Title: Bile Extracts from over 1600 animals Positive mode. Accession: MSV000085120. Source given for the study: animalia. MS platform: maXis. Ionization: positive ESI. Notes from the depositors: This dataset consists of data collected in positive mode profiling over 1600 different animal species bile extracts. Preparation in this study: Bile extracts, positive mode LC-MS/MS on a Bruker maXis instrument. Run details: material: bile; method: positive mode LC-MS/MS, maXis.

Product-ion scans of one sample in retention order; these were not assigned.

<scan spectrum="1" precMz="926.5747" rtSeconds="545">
<peak_mz>164.004 188.085 206.015 220.033 228.072 268.060 290.035 308.048 309.049 326.058 327.061 341.308 601.519 621.443 621.516 623.504 624.462 624.512 625.517 626.517 721.477 760.483 761.489 802.504 803.499 922.534 923.534 924.522</peak_mz>
<i>10 7 17 8 6 6 42 16 4 100 7 8 8 4 4 25 4 8 47 15 7 8 5 4 6 9 5 4</i>
</scan>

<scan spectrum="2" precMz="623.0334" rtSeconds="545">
<peak_mz>208.969 226.947 269.934 289.944 309.940 311.293 331.956 333.946 340.329 340.359 351.959 371.971 373.966 393.948 393.975 413.974 414.956 415.970 455.936 455.980 475.990 477.995 478.981 540.009 541.017 557.966 558.018 623.035</peak_mz>
<i>12 10 10 13 10 15 14 13 13 25 16 13 13 26 38 14 12 20 11 31 47 56 13 97 19 18 38 100</i>
</scan>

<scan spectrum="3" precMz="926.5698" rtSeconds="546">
<peak_mz>164.004 188.093 206.014 206.099 220.033 228.082 289.986 290.039 308.052 326.061 327.062 341.297 621.480 623.500 624.498 625.516 626.519 627.518 719.436 721.467 760.487 761.497 782.466 802.496 803.491 922.524 923.548 926.563</peak_mz>
<i>10 7 18 5 12 10 7 42 15 100 13 8 5 25 10 52 20 8 5 7 6 11 5 5 5 7 6 13</i>
</scan>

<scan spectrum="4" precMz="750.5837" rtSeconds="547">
<peak_mz>120.963 131.087 158.965 164.009 173.149 184.070 184.883 226.957 293.236 357.094 544.266 545.256 589.459 589.549 607.445 608.497 750.581</peak_mz>
<i>4 4 6 4 4 49 6 8 4 4 9 4 4 4 6 8 100</i>
</scan>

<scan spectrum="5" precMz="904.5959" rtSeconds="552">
<peak_mz>123.106 184.071 188.086 206.018 220.036 228.088 250.051 263.239 268.058 286.062 290.034 304.078 308.049 313.268 326.058 327.067 597.489 599.502 600.442 600.498 601.399 601.440 601.517 602.423 602.524 820.559 821.560 902.558</peak_mz>
<i>6 11 21 9 30 6 6 6 12 10 19 9 9 18 35 10 8 27 8 13 7 16 100 6 63 7 7 6</i>
</scan>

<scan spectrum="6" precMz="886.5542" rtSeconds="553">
<peak_mz>166.083 167.082 184.071 222.014 246.054 264.058 265.059 623.381 623.505 645.487 646.439 646.483 743.459 886.547</peak_mz>
<i>14 4 4 3 7 100 12 3 4 10 3 5 5 7</i>
</scan>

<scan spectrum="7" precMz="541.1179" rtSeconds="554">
<peak_mz>301.053 541.118</peak_mz>
<i>1 100</i>
</scan>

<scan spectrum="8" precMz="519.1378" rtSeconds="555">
<peak_mz>149.041 167.052 168.055 223.062 225.040 239.091 281.048 283.030 299.059 300.059 301.057 326.962 344.974 345.972 346.974 359.027 360.024 415.034</peak_mz>
<i>10 48 6 4 13 11 11 10 100 24 12 4 27 8 6 8 3 3</i>
</scan>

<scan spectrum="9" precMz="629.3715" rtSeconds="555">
<peak_mz>146.961 164.898 211.090 284.976 629.370</peak_mz>
<i>4 4 4 4 100</i>
</scan>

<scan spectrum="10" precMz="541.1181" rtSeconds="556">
<peak_mz>541.118</peak_mz>
<i>100</i>
</scan>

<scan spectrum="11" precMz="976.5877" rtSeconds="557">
<peak_mz>164.007 206.016 228.083 290.037 291.046 308.045 326.059 327.060 328.067 487.222 651.540 673.501 674.505 771.488 772.456 772.503 940.557 976.587</peak_mz>
<i>6 20 7 41 4 17 100 10 3 3 8 16 6 9 4 5 4 18</i>
</scan>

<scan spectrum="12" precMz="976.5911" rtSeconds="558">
<peak_mz>120.964 164.010 206.020 228.079 242.018 290.040 291.036 308.046 326.059 327.062 651.529 673.518 674.484 674.529 675.532 771.499 772.490 808.484 814.558 940.556 974.573 976.587</peak_mz>
<i>8 4 14 10 3 36 5 19 100 13 4 15 4 7 3 9 5 13 3 4 3 13</i>
</scan>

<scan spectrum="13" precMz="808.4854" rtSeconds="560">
<peak_mz>124.930 146.977 167.977 184.069 185.986 226.018 301.211 302.201 373.209 374.182 374.216 415.222 416.234 437.198 480.240 481.232 487.218 488.224 509.196 530.263 531.264 552.246 553.238 765.400 765.450 766.442 806.524 808.484</peak_mz>
<i>2 3 18 6 12 2 7 1 14 2 3 6 2 2 9 2 12 4 3 2 1 15 2 2 4 3 2 100</i>
</scan>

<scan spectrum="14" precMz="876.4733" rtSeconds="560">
<peak_mz>116.064 158.118 167.972 239.220 297.078 373.182 373.211 480.247 487.215 552.238 575.420 575.507 576.509 623.484 624.508 808.283 808.482 809.488 810.499</peak_mz>
<i>3 4 6 3 4 3 6 5 7 4 4 23 6 5 7 3 100 46 12</i>
</scan>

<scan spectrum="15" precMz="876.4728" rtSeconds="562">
<peak_mz>158.114 167.976 188.083 373.212 415.212 480.242 481.245 487.221 552.247 575.505 623.502 624.504 808.276 808.481 809.315 809.488 810.488</peak_mz>
<i>3 8 3 8 6 5 4 5 7 15 9 4 4 100 3 55 12</i>
</scan>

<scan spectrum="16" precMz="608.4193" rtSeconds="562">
<peak_mz>457.251 541.126 544.280 563.217 563.255 569.376 570.377 606.332 608.421</peak_mz>
<i>5 6 4 9 7 23 7 6 100</i>
</scan>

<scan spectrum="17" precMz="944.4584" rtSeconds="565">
<peak_mz>167.981 185.986 290.031 373.167 374.234 552.238 627.474 808.276 808.389 808.490 809.311 809.350 809.400 809.486 810.501 811.508</peak_mz>
<i>4 8 5 5 5 4 4 8 17 100 5 4 8 41 11 5</i>
</scan>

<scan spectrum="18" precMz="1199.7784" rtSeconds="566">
<peak_mz>114.067 677.332 808.481 812.469 838.712 1197.762 1199.784</peak_mz>
<i>3 3 3 2 3 3 100</i>
</scan>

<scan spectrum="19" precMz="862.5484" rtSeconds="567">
<peak_mz>166.079 184.071 246.042 264.058 265.063 313.269 415.228 599.493 621.436 621.495 622.442 622.491 625.512 719.457 808.492</peak_mz>
<i>12 5 3 100 12 4 3 4 4 7 3 4 4 6 7</i>
</scan>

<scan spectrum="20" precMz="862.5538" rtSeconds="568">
<peak_mz>166.080 167.087 184.069 246.051 264.059 265.063 599.514 621.448 621.492 622.477 623.502 719.468 808.489 862.551</peak_mz>
<i>15 4 4 4 100 4 5 4 14 5 3 5 5 4</i>
</scan>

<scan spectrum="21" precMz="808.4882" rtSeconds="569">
<peak_mz>124.928 164.007 167.976 184.070 185.987 226.018 301.210 373.210 374.216 375.220 415.221 416.217 437.199 480.241 481.249 487.223 488.226 498.256 509.204 530.233 530.270 552.138 552.250 553.253 554.256 765.450 766.440 808.486</peak_mz>
<i>2 1 12 4 10 1 5 13 2 1 5 1 3 7 2 13 5 1 1 1 2 1 11 3 1 4 2 100</i>
</scan>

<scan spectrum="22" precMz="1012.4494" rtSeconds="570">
<peak_mz>168.015 289.981 428.210 552.252 808.082 808.269 808.482 809.329 809.414 809.492 810.406 810.494 876.449</peak_mz>
<i>4 4 4 6 4 5 100 6 13 39 5 22 5</i>
</scan>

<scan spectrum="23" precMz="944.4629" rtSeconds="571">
<peak_mz>167.978 487.228 808.481 809.485 810.451 810.490 811.502</peak_mz>
<i>5 5 100 47 7 12 6</i>
</scan>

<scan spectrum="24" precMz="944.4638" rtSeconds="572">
<peak_mz>167.979 301.208 373.210 487.226 552.214 552.255 808.325 808.483 809.320 809.490 810.497 811.499</peak_mz>
<i>5 4 5 5 3 4 9 100 4 56 17 4</i>
</scan>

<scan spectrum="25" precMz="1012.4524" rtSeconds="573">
<peak_mz>109.082 167.971 301.064 369.330 382.096 530.268 552.223 552.267 762.503 808.314 808.390 808.480 809.490 810.433 810.473 811.503 876.484 877.480</peak_mz>
<i>4 4 4 4 4 5 4 4 4 7 20 100 41 9 11 5 5 3</i>
</scan>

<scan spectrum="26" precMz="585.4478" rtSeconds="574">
<peak_mz>529.387 585.448</peak_mz>
<i>12 100</i>
</scan>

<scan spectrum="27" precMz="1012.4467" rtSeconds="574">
<peak_mz>167.967 273.118 368.355 382.092 388.176 416.208 686.442 808.257 808.354 808.487 809.418 809.494 810.502 855.565 876.366 876.427 876.482 877.491</peak_mz>
<i>4 4 4 4 3 7 4 4 16 100 12 40 16 5 4 5 7 6</i>
</scan>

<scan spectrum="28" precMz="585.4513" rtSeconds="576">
<peak_mz>126.084 278.097 281.128 300.287 333.167 529.393 530.391 583.304 583.378 585.452</peak_mz>
<i>3 3 3 4 6 9 8 4 4 100</i>
</scan>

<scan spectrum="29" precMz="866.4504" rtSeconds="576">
<peak_mz>145.085 166.079 167.979 184.070 207.970 264.060 265.065 552.229 552.257 593.413 600.543 622.481 623.400 623.488 624.528 625.525 717.399 808.175 808.229 808.274 808.481 809.486 810.463 862.588 866.444</peak_mz>
<i>5 6 12 35 5 50 5 7 10 8 6 6 5 9 6 7 10 5 5 5 100 33 9 5 8</i>
</scan>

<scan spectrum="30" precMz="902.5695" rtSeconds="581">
<peak_mz>120.962 163.999 198.104 206.015 220.038 226.943 228.079 278.077 290.042 291.040 308.043 326.058 327.076 459.258 577.464 578.516 597.491 599.502 600.502 601.506 603.525 647.493 697.457 697.493 831.649 834.507 900.594 902.556</peak_mz>
<i>6 13 4 16 4 6 8 8 44 6 12 100 4 4 7 5 6 9 5 5 8 4 4 6 4 5 5 16</i>
</scan>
